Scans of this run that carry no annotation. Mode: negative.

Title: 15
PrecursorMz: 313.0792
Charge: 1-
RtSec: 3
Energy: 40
mass_to_charge: [91.0223,99.8663,107.4479,251.3585]
ab: [999,517,519,522]

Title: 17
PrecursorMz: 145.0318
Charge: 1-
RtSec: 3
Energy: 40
mass_to_charge: [87.0261,89.9647,101.0052,119.9398,145.0310]
ab: [999,101,455,96,850]

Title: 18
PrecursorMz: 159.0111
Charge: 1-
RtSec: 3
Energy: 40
mass_to_charge: [87.0263,101.0054,116.9292,142.8916,152.9476,159.0113]
ab: [110,591,245,82,74,999]

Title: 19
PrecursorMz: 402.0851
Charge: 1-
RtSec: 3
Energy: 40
mass_to_charge: [80.9607,81.0755,91.9749,142.1877,234.0948,298.7937]
ab: [909,810,854,802,801,999]

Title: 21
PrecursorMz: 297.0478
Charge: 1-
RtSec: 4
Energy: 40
mass_to_charge: [52.9309,149.0097,209.8053,264.9855,281.0186,291.0102,297.0475]
ab: [74,553,72,241,96,77,999]

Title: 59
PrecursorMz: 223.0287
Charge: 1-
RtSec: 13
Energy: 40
mass_to_charge: [74.9912,92.0843,93.0017,149.0104,188.1651,206.9987,223.0289]
ab: [115,59,81,89,46,52,999]

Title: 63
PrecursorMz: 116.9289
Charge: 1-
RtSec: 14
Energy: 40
mass_to_charge: [76.9078,99.9258,107.1437,116.9290]
ab: [199,234,221,999]

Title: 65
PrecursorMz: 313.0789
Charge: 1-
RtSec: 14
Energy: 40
mass_to_charge: [60.3524,107.7585,109.9923,172.9328]
ab: [839,819,876,999]

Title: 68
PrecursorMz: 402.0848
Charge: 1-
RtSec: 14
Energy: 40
mass_to_charge: [61.5638,96.2138,123.8462,258.8918,273.4004,288.5391]
ab: [821,837,964,980,833,999]

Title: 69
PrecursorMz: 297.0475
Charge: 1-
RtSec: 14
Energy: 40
mass_to_charge: [52.9471,70.0353,149.0094,209.8119,240.1246,264.9833,271.3320,297.0477]
ab: [155,160,677,190,180,232,225,999]

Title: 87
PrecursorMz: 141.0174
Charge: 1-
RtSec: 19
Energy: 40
mass_to_charge: [54.7998,59.4347,62.4487,71.1947,90.2604,95.1556]
ab: [942,791,860,831,948,999]

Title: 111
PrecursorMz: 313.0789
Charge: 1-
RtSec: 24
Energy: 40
mass_to_charge: [77.8884,79.7211,80.5578,87.7009,91.0222,133.1516]
ab: [522,480,524,478,999,486]

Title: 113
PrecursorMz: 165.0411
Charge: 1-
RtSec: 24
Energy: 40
mass_to_charge: [74.9910,93.0019,101.1322,149.0098,165.0414]
ab: [53,74,53,999,120]

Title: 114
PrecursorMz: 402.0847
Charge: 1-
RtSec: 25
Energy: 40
mass_to_charge: [70.8314,78.7799,79.3435,101.0810,131.9780,170.9287]
ab: [897,850,910,999,888,872]

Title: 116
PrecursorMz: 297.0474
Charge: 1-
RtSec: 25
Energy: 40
mass_to_charge: [148.0719,149.0102,245.0531,264.9847,297.0484]
ab: [147,381,134,171,999]

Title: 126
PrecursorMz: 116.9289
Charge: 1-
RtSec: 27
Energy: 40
mass_to_charge: [68.5425,96.3459,99.9269,116.9291]
ab: [764,788,817,999]

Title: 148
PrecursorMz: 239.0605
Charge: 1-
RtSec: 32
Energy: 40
mass_to_charge: [59.0140,61.0183,61.9885,152.9323,211.9460]
ab: [999,39,34,46,53]

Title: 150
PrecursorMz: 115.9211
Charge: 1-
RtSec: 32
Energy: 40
mass_to_charge: [99.9260,100.9262,115.9210]
ab: [436,14,999]

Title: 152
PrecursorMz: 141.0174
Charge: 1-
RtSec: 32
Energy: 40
mass_to_charge: [50.0496,55.1135,62.5383,69.1263,75.5820,101.1353,128.2717]
ab: [838,911,798,954,929,999,971]

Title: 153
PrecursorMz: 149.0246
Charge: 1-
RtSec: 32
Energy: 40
mass_to_charge: [52.3012,69.9569,94.7881,96.9442,106.1869,128.4386,129.3846]
ab: [789,873,792,898,999,988,809]

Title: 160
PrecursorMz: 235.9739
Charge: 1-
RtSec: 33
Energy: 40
mass_to_charge: [59.0140,191.9843,235.9739]
ab: [999,82,49]

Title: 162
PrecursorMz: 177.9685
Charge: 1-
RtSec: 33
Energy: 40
mass_to_charge: [59.0140,90.9239]
ab: [999,40]

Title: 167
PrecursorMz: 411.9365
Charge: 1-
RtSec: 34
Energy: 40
mass_to_charge: [59.0140,99.9260,189.8777,191.9847,208.9496,233.8675,234.8669,234.9760,235.9740]
ab: [999,75,46,95,34,69,51,185,597]

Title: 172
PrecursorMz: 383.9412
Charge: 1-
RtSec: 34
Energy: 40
mass_to_charge: [59.0140,193.9643,207.9789,209.8438,222.0237,235.9735,302.2803]
ab: [999,143,208,51,63,471,78]

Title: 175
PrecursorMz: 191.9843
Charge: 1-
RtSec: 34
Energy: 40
mass_to_charge: [59.0140,107.9265]
ab: [999,70]

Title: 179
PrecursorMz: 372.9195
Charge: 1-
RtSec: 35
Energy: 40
mass_to_charge: [59.0140,60.0174,61.9885,101.1293,174.9347,192.9646,193.9636,194.9628,195.9688,234.9765,235.9729,236.9727,237.9781,238.9691,302.2788,302.3123,309.2482,330.9107]
ab: [999,53,74,33,43,36,101,57,33,45,103,231,37,46,55,39,34,75]

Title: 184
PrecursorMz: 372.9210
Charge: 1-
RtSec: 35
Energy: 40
mass_to_charge: [59.0140,60.0174,61.9885,193.9639,194.9636,234.9763,235.9743,236.9727,264.9515,330.9125]
ab: [999,62,89,93,62,115,122,225,42,72]

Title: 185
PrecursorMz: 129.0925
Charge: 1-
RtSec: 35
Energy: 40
mass_to_charge: [51.7780,61.5272,76.3495,88.2563,112.4630,121.3802,126.3773,129.0925]
ab: [611,580,496,464,510,545,513,999]

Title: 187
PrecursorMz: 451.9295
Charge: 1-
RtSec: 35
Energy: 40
mass_to_charge: [59.0140,101.1289,235.9743,302.2879,395.9820]
ab: [888,524,872,999,532]

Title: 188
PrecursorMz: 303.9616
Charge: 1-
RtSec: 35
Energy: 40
mass_to_charge: [64.5541,78.1327,104.5231,302.3015]
ab: [651,548,527,999]

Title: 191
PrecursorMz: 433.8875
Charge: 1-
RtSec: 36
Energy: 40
mass_to_charge: [80.9433,86.0115,133.8449,221.2241]
ab: [856,893,976,999]

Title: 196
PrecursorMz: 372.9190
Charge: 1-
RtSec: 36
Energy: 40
mass_to_charge: [59.0140,60.0172,61.9884,65.0158,193.9631,194.9626,230.1926,235.9744,236.9726,238.9702,302.2944,330.9102]
ab: [999,65,72,55,126,65,55,100,255,94,86,60]

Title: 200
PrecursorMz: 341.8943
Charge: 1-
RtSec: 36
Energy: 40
mass_to_charge: [127.0655,148.1734,223.8676,322.1057]
ab: [720,663,999,710]

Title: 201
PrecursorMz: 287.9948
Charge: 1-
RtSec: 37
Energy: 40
mass_to_charge: [59.0141,63.6101,144.1307,190.6645,196.3040,233.4649]
ab: [999,137,165,149,158,166]

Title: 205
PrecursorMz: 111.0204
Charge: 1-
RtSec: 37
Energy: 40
mass_to_charge: [67.0194,80.0167,111.0206]
ab: [542,358,999]

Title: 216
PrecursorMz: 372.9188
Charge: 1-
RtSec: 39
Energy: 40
mass_to_charge: [59.0140,193.9632,228.2466,236.9737,330.9121]
ab: [999,93,97,193,104]

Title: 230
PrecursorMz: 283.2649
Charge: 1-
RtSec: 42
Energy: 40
mass_to_charge: [283.1897,283.2648,283.3605]
ab: [13,999,10]

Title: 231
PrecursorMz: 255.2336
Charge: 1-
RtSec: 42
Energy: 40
mass_to_charge: [255.1460,255.1706,255.2336,255.3030,255.3118]
ab: [5,10,999,8,10]

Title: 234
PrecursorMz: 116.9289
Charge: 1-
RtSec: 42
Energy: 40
mass_to_charge: [99.9261,100.9262,116.9288]
ab: [357,17,999]

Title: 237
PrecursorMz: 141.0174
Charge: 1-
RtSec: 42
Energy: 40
mass_to_charge: [59.0140,85.8197,92.0204,101.1276,114.1665]
ab: [999,99,82,92,91]

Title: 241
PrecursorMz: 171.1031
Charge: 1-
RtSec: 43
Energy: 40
mass_to_charge: [127.1131,171.1031]
ab: [87,999]

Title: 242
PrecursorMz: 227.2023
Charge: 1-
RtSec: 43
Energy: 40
mass_to_charge: [176.1304,227.2021]
ab: [52,999]

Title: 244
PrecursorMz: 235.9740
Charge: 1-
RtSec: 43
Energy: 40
mass_to_charge: [59.0140,191.9844,235.9740]
ab: [999,76,51]

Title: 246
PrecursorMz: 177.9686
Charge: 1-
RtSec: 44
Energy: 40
mass_to_charge: [59.0140,90.9237,91.9317]
ab: [999,35,32]

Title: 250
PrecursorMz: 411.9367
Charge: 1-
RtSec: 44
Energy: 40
mass_to_charge: [55.6144,59.0140,73.2357,77.5334,103.2836,113.3708,114.1642,234.9758,235.9740]
ab: [108,999,80,117,93,118,126,139,598]

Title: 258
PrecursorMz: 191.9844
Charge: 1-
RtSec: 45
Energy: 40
mass_to_charge: [59.0140,107.9267]
ab: [999,63]

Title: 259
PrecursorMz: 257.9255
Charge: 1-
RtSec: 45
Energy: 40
mass_to_charge: [55.3373,59.3159,59.8278,62.1572,64.7241,123.8490,146.2427]
ab: [726,658,787,866,857,792,999]

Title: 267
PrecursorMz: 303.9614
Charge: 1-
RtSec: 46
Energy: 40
mass_to_charge: [54.1417,56.1253,110.9929,166.6744]
ab: [941,991,948,999]

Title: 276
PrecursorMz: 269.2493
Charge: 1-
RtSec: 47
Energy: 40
mass_to_charge: [98.1075,269.2491]
ab: [86,999]

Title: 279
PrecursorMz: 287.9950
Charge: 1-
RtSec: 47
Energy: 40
mass_to_charge: [59.0141,74.6635,83.9117,242.9888,272.4952]
ab: [999,143,144,126,121]

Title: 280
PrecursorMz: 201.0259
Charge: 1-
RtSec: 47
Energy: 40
mass_to_charge: [59.0140,99.9264,157.0361,158.8936,159.8942,201.0260]
ab: [999,40,76,112,66,102]

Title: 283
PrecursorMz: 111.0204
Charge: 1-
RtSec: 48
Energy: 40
mass_to_charge: [71.1040,111.0205]
ab: [256,999]

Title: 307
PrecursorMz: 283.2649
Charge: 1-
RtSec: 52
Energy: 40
mass_to_charge: [70.8153,283.2647]
ab: [11,999]

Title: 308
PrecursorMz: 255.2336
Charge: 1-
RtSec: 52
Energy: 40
mass_to_charge: [255.1703,255.2335,255.2989,255.3135]
ab: [10,999,6,10]

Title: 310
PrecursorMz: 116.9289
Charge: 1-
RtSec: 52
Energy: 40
mass_to_charge: [99.9261,100.9262,116.9288]
ab: [324,14,999]

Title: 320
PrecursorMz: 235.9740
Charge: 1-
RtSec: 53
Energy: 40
mass_to_charge: [59.0140,191.9845,235.9741]
ab: [999,80,48]

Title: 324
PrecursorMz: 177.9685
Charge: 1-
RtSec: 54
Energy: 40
mass_to_charge: [59.0140,90.9239,91.9315]
ab: [999,36,32]

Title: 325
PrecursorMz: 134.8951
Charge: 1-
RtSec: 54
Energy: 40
mass_to_charge: [55.1227,71.5476,99.9265,134.8950]
ab: [25,23,51,999]

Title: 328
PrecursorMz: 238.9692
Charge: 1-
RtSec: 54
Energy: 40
mass_to_charge: [59.0140,61.0182,116.9289,142.9250,152.9312,176.8950,194.9066,211.9464,220.9017,238.9688]
ab: [999,44,437,108,35,70,284,54,62,68]

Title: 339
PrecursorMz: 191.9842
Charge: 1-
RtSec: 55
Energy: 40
mass_to_charge: [59.0140,107.9264]
ab: [999,60]

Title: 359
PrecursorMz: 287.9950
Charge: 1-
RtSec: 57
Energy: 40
mass_to_charge: [59.0141,64.5366,67.4731,114.1698,121.5711,166.8661,190.6277,206.1512,244.5419]
ab: [999,146,128,147,119,125,136,130,144]

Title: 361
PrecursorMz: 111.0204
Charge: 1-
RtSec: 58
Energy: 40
mass_to_charge: [69.9393,80.9089,111.0204]
ab: [377,346,999]

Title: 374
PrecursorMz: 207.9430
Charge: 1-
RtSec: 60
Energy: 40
mass_to_charge: [51.2659,56.5766,59.0139,61.6193,75.8074,80.9620,151.0116,163.4250]
ab: [634,618,999,646,655,721,688,695]

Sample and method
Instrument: Thermo Q Exactive HF hybrid Orbitrap
Preparation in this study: Cortex ground in liquid nitrogen, extracted with 80% methanol, diluted to 53% methanol, centrifuged. Reversed-phase UHPLC (Hypersil GOLD aQ) on Q Exactive HF, positive and negative modes; Compound Discoverer 3.1.
Study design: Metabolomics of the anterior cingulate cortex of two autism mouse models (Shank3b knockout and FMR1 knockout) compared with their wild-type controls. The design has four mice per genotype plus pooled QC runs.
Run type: pooled QC
Sample: material: Brain cortex; chromatography: Reversed phase; Thermo Hypersil GOLD aQ (100 x 2.1mm,1.9um)
Data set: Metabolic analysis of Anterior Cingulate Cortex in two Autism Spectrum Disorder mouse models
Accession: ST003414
